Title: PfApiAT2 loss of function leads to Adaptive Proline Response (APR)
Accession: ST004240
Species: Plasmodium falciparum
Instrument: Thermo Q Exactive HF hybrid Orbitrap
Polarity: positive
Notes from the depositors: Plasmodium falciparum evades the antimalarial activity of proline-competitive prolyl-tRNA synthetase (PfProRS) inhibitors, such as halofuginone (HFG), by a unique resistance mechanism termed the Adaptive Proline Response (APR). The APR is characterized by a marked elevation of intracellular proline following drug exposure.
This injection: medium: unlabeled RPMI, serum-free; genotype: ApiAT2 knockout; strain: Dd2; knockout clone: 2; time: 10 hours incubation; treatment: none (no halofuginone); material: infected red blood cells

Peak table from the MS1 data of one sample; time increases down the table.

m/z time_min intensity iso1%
575.502 4.68 2.6e5 -
242.284 4.68 2.6e5 -
359.305 4.69 3.1e5 -
407.412 4.70 2.1e6 -
186.243 4.70 4.2e5 -
182.081 4.70 3.1e5 -
342.043 4.70 3.4e5 -
350.305 4.71 8.0e5 27
170.154 4.71 3.1e5 -
408.415 4.72 6.2e5 -
159.030 4.72 4.9e5 -
128.143 4.73 4.7e5 -
409.409 4.73 6.6e5 -
186.512 4.73 4.9e5 -
142.159 4.73 4.3e5 -
134.045 4.73 2.4e6 -
187.218 4.73 1.9e6 15
348.289 4.73 1.9e6 -
74.096 4.73 1.2e6 -
330.300 4.73 1.1e6 21
284.317 4.73 6.3e5 -
368.424 4.73 5.7e5 30
185.934 4.73 5.6e5 -
230.247 4.73 5.3e5 -
200.237 4.73 4.6e5 -
286.273 4.73 3.8e5 -
316.284 4.73 2.6e5 -
141.000 4.74 1.8e6 -
272.294 4.74 2.9e5 -
184.206 4.74 2.6e5 -
86.096 4.75 8.8e5 -
377.145 4.75 5.2e5 -
114.127 4.75 2.6e5 -
244.263 4.76 8.8e5 -
349.292 4.76 5.6e5 -
186.215 4.77 2.5e6 -
218.211 4.77 4.6e5 -
290.295 4.78 2.7e5 -
312.362 4.78 2.7e5 -
617.178 4.79 8.1e5 -
146.980 4.79 6.8e5 -
338.341 4.79 4.7e5 -
651.144 4.79 4.1e5 -
652.150 4.79 3.4e5 -
71.081 4.79 3.1e5 -
74.096 4.80 2.2e6 -
88.039 4.80 1.6e6 -
259.282 4.80 1.5e6 12
144.982 4.80 1.4e6 -
200.201 4.80 9.6e5 16
239.148 4.80 7.3e5 -
670.181 4.80 2.9e5 52
144.174 4.80 2.5e5 -
159.040 4.80 2.4e6 8
137.045 4.80 1.2e6 -
214.078 4.80 2.4e5 -
74.024 4.81 4.8e5 -
116.034 4.81 1.6e6 7
228.268 4.81 1.1e6 -
299.313 4.81 2.7e5 -
131.045 4.82 5.2e5 -
88.039 4.82 1.6e6 4
135.048 4.82 6.5e5 -
199.032 4.82 4.5e5 -
367.237 4.82 3.1e5 29
274.274 4.82 2.9e5 -
74.096 4.82 2.1e6 -
109.084 4.82 5.4e5 -
98.512 4.83 5.2e5 -
172.956 4.83 2.5e5 -
88.039 4.84 1.3e6 -
116.034 4.84 1.2e6 -
138.049 4.84 1.2e6 -
164.056 4.85 1.4e6 -
251.046 4.85 2.6e5 -
131.162 4.85 1.0e6 -
138.043 4.86 7.3e5 -
214.100 4.86 2.6e5 -
74.096 4.87 2.5e6 -
298.310 4.87 1.3e6 -
137.038 4.87 6.4e5 -
83.060 4.87 5.3e5 7
119.035 4.87 3.5e5 -
144.138 4.87 2.9e5 -
158.096 4.88 6.5e5 15
146.154 4.89 6.9e5 -
340.046 4.89 6.5e5 -
444.056 4.89 5.4e5 -
446.053 4.89 5.2e5 -
336.052 4.89 4.6e5 -
713.065 4.89 3.2e5 -
342.043 4.89 3.1e5 -
711.068 4.89 2.8e5 -
300.325 4.89 2.7e5 -
102.128 4.90 1.2e6 -
119.035 4.90 7.5e5 -
338.341 4.90 6.3e5 17
137.229 4.90 2.7e5 -
137.039 4.91 1.2e6 -
137.036 4.91 3.1e5 -
122.097 4.91 1.2e6 -
137.229 4.91 2.7e5 -
137.050 4.92 1.3e6 -
119.035 4.92 7.4e5 -
175.071 4.92 1.2e6 -
102.128 4.92 1.1e6 -
139.050 4.92 5.7e5 -
110.035 4.92 5.5e5 -
189.087 4.92 3.6e5 -
137.056 4.92 2.7e5 -
142.122 4.92 2.6e5 -
137.041 4.93 1.9e6 -
137.040 4.93 1.9e6 -
742.537 4.93 6.1e5 58
196.094 4.93 4.5e5 -
137.054 4.93 3.6e5 -
198.097 4.93 3.3e5 -
703.525 4.93 2.4e5 -
725.509 4.93 2.4e5 49
147.076 4.93 5.0e5 -
746.568 4.93 3.8e5 47
180.086 4.93 3.0e5 -
740.521 4.93 2.9e5 37
339.289 4.94 1.8e6 26
313.273 4.94 5.0e5 29
690.504 4.94 4.4e5 -
173.021 4.94 4.0e5 -
692.520 4.94 3.7e5 -
282.279 4.94 3.7e5 -
714.506 4.94 3.2e5 68
701.509 4.94 2.5e5 59
749.531 4.94 1.7e6 56
623.502 4.94 1.3e6 -
773.530 4.94 1.3e6 51
563.502 4.94 1.1e6 40
777.561 4.94 1.1e6 49
747.516 4.94 8.8e5 -
718.536 4.94 8.2e5 43
720.552 4.94 7.1e5 44
337.273 4.94 6.9e5 20
629.490 4.94 5.0e5 45
769.499 4.94 5.0e5 45
795.514 4.94 4.9e5 61
762.572 4.94 3.5e5 40
649.518 4.94 3.0e5 -
760.556 4.94 2.8e5 33
775.546 4.95 2.5e6 50
573.487 4.95 2.4e6 39
790.557 4.95 2.4e6 42
653.549 4.95 1.9e6 -
591.534 4.95 1.8e6 46
794.588 4.95 1.7e6 39
589.518 4.95 1.4e6 52
651.533 4.95 1.4e6 55
797.530 4.95 1.2e6 49
771.514 4.95 1.0e6 48
629.548 4.95 1.0e6 39
788.542 4.95 9.4e5 56
765.546 4.95 7.3e5 -
587.503 4.95 4.4e5 -
655.506 4.95 4.1e5 37
493.292 4.95 3.9e5 33
341.304 4.95 2.7e5 -
745.501 4.95 2.4e5 -
780.573 4.95 2.4e5 -
799.545 4.95 5.7e5 -
786.526 4.95 3.5e5 31
227.033 4.95 3.1e5 -
613.517 4.95 2.5e5 -
617.549 4.95 2.4e5 53
549.488 4.95 1.6e6 43
597.487 4.95 1.4e6 56
624.505 4.95 5.8e5 -
475.281 4.95 3.0e5 34
764.542 4.96 1.1e6 -
654.553 4.96 8.2e5 35
762.527 4.96 3.2e5 -
748.519 4.96 3.0e5 -
652.152 4.96 8.6e5 47
273.084 4.97 8.0e5 13
788.188 4.97 2.6e5 -
182.103 4.98 1.2e6 -
171.007 4.99 3.3e5 -
159.027 4.99 9.1e5 -
619.184 4.99 5.1e5 13
752.213 5.00 1.3e6 49
108.081 5.00 1.1e6 -
131.930 5.01 3.6e5 -
632.169 5.01 2.4e5 54
614.180 5.01 2.2e6 36
182.985 5.01 1.7e6 6
98.512 5.01 7.1e5 -
172.956 5.01 6.1e5 -
159.969 5.01 4.0e5 -
110.020 5.01 3.4e5 -
714.201 5.03 3.7e5 22
712.203 5.03 9.5e5 -
721.229 5.03 6.1e5 46
269.088 5.03 4.6e5 13
124.087 5.04 1.4e6 -
579.525 5.04 4.4e5 -
675.222 5.04 2.4e5 -
573.487 5.04 4.2e5 48
711.200 5.05 2.4e6 -
713.198 5.05 8.6e5 -
108.081 5.05 1.3e6 -
674.134 5.05 6.6e5 -
146.081 5.05 3.2e5 -
149.023 5.05 3.0e5 -
695.213 5.05 2.9e5 37
195.123 5.05 2.6e5 -
549.488 5.06 4.0e5 37
466.175 5.06 3.1e5 21
449.148 5.06 3.0e5 23
675.137 5.07 2.8e5 -
108.081 5.08 1.2e6 -
172.956 5.09 7.1e5 -
98.512 5.09 5.2e5 -
159.969 5.09 5.1e5 -
113.964 5.09 2.4e5 -
182.985 5.09 1.5e6 -
141.958 5.09 1.1e6 -
131.930 5.09 3.8e5 -
125.071 5.10 2.5e5 -
124.087 5.11 1.6e6 -
141.958 5.11 1.7e6 -
131.930 5.11 6.6e5 -
338.341 5.11 5.8e5 26
113.964 5.11 3.7e5 -
187.225 5.13 1.3e6 -
131.930 5.13 1.9e6 -
98.512 5.13 1.5e6 -
113.964 5.13 1.1e6 -
174.953 5.13 6.9e5 -
110.020 5.13 6.8e5 -
149.940 5.13 6.2e5 -
133.927 5.13 5.7e5 -
213.983 5.13 5.0e5 -
154.990 5.13 3.1e5 -
143.959 5.13 2.9e5 -
139.963 5.13 2.5e5 -
174.957 5.13 2.4e5 -
268.104 5.14 9.3e5 -
483.376 5.15 5.4e5 54
124.087 5.16 1.7e6 -
100.076 5.16 3.1e5 -
74.096 5.18 2.7e6 -
124.087 5.18 1.6e6 -
288.289 5.22 1.0e6 15
202.216 5.22 6.9e5 -
258.279 5.22 4.9e5 -
165.113 5.23 9.5e5 -
108.081 5.24 1.4e6 -
338.341 5.24 6.4e5 -
230.140 5.27 1.6e6 12
163.133 5.27 1.2e6 -
172.956 5.27 7.4e5 -
159.969 5.27 5.7e5 -
300.201 5.27 5.5e5 -
125.071 5.27 3.5e5 -
131.930 5.27 2.3e6 -
110.020 5.27 1.8e6 -
113.964 5.27 1.6e6 -
174.953 5.27 1.3e6 -
213.983 5.27 9.1e5 -
149.940 5.27 8.1e5 -
133.927 5.27 6.9e5 -
144.982 5.27 6.0e5 -
223.988 5.27 5.8e5 -
283.175 5.27 5.6e5 -
154.990 5.27 5.4e5 -
138.995 5.27 4.9e5 -
224.011 5.27 4.6e5 -
180.990 5.27 4.6e5 -
146.081 5.27 3.9e5 -
139.963 5.27 3.9e5 -
123.081 5.27 3.7e5 -
174.957 5.27 3.6e5 -
186.981 5.27 3.3e5 -
99.512 5.27 3.1e5 -
111.020 5.27 3.0e5 -
104.107 5.27 3.0e5 -
139.988 5.27 2.9e5 -
170.961 5.27 2.8e5 -
140.996 5.27 2.8e5 -
118.086 5.27 2.7e5 -
133.930 5.27 2.6e5 -
305.156 5.27 2.5e5 -
146.980 5.27 2.5e5 -
151.937 5.27 2.4e5 -
202.216 5.27 5.1e5 -
288.289 5.27 4.7e5 -
258.279 5.27 2.5e5 -
130.159 5.29 2.1e6 8
338.341 5.29 1.8e6 25
669.179 5.29 9.7e5 40
83.060 5.30 3.3e5 -
505.389 5.30 5.7e5 57
83.060 5.32 3.0e5 -
124.087 5.32 2.2e6 -
651.144 5.34 9.2e5 -
522.597 5.34 3.0e5 37
653.141 5.34 2.8e5 -
108.081 5.34 1.3e6 -
172.956 5.36 1.7e6 3
131.930 5.36 1.3e6 -
165.113 5.36 1.2e6 -
149.940 5.36 3.5e5 -
491.374 5.36 2.9e5 17
338.341 5.37 7.7e5 -
130.159 5.37 5.8e5 -
214.081 5.37 3.4e5 -
98.512 5.37 1.6e6 -
495.308 5.37 2.2e6 28
513.318 5.37 2.0e6 25
341.304 5.37 1.1e6 -
477.297 5.37 1.1e6 29
535.301 5.37 4.0e5 27
159.969 5.38 1.4e6 4
113.964 5.38 6.6e5 -
110.020 5.38 5.7e5 -
213.983 5.38 3.5e5 -
224.011 5.38 3.5e5 -
133.927 5.38 3.1e5 -
138.995 5.38 2.7e5 -
180.990 5.38 2.5e5 -
338.341 5.39 4.1e5 -
342.308 5.39 2.6e5 -
511.303 5.39 7.2e5 28
475.281 5.39 4.7e5 26
550.628 5.39 4.0e5 37
493.292 5.40 8.3e5 27
339.289 5.40 4.5e5 22
139.988 5.41 2.5e5 -
186.981 5.41 2.5e5 -
124.087 5.42 2.4e6 -
284.098 5.42 8.3e5 12
668.618 5.42 7.4e5 41
666.602 5.42 3.1e5 46
684.162 5.42 2.5e5 -
467.276 5.43 7.7e5 26
182.985 5.43 1.6e6 -
141.958 5.43 1.6e6 -
485.287 5.43 6.7e5 24
159.969 5.43 5.9e5 -
172.956 5.43 5.3e5 -
313.273 5.43 5.0e5 17
449.266 5.43 4.2e5 28
131.930 5.43 3.4e5 -
98.512 5.43 3.4e5 -
113.964 5.43 2.9e5 -
184.985 5.43 2.5e5 -
721.229 5.44 1.3e6 42
640.586 5.44 5.6e5 48
83.615 5.44 3.4e5 -
675.223 5.44 3.3e5 44
774.541 5.44 1.5e6 54
338.341 5.44 5.8e5 19
527.402 5.44 5.4e5 21
214.079 5.45 3.1e5 -
527.904 5.46 2.8e5 40
83.616 5.47 7.7e5 -
788.520 5.47 4.4e5 54
83.728 5.47 3.5e5 -
83.392 5.47 3.1e5 -
484.282 5.47 2.8e5 -
748.525 5.48 2.4e6 46
738.542 5.49 4.6e5 46
153.060 5.50 1.0e6 -
141.958 5.50 8.2e5 -
98.512 5.50 3.7e5 -
159.969 5.50 3.3e5 -
85.169 5.50 2.4e5 -
792.552 5.50 2.7e6 52
790.536 5.50 1.1e6 52
722.510 5.50 4.3e5 54
80.502 5.50 3.5e5 -
211.105 5.51 6.4e5 -
153.053 5.51 4.2e5 -
85.393 5.52 5.5e5 -
85.170 5.52 4.9e5 -
82.278 5.52 2.5e5 -
174.038 5.53 1.2e6 7
783.606 5.53 2.6e5 -
325.087 5.53 2.9e5 -
770.562 5.54 2.0e6 43
153.060 5.54 1.3e6 4
728.557 5.54 6.7e5 47
755.574 5.54 6.6e5 -
754.535 5.54 6.1e5 39
730.572 5.54 4.5e5 45
752.520 5.54 3.4e5 50
82.279 5.54 6.1e5 -
762.504 5.54 3.4e5 50
780.551 5.54 3.2e5 54
82.390 5.54 2.5e5 -
152.060 5.55 2.8e5 -
82.726 5.55 2.6e5 -
726.538 5.56 1.1e6 43
702.541 5.57 9.4e5 48
